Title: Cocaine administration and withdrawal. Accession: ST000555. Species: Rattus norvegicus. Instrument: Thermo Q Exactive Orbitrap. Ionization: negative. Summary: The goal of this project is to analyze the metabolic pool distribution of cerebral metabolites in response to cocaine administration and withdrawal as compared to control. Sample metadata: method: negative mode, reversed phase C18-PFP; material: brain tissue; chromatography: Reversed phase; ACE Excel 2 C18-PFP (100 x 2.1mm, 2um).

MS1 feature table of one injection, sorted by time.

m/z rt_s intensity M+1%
750.5 310 9.2e3 -
954.3 310 7.5e3 -
718.2 310 7.3e3 -
505.2 310 7.1e3 -
546.3 310 7.1e3 -
910.3 310 6.7e3 -
619.5 310 6.3e3 -
181.1 310 6.1e3 -
563.2 310 5.9e3 -
726.8 310 3.0e4 -
385.2 310 1.7e4 -
292.3 310 1.7e4 -
343.3 310 1.3e4 -
915.9 310 1.2e4 -
543.4 310 1.0e4 -
466.3 310 9.6e3 -
486.7 310 9.3e3 -
893.1 310 8.1e3 90
763.1 310 6.8e3 -
163.1 310 6.5e3 -
793.7 310 6.5e3 -
742.4 310 5.8e3 -
959.5 311 4.0e4 -
705.2 311 2.1e4 52
145.0 311 1.7e4 -
766.5 311 1.6e4 -
907.0 311 1.4e4 -
783.5 311 1.3e4 -
768.2 311 1.2e4 -
513.2 311 8.1e3 -
135.0 311 7.8e3 -
799.7 311 7.6e3 -
527.1 311 7.6e3 -
491.2 311 7.2e3 -
709.5 311 6.8e3 -
753.1 311 6.7e3 -
529.3 311 5.9e3 -
263.2 311 3.1e4 -
359.3 311 2.6e4 -
417.2 311 2.6e4 -
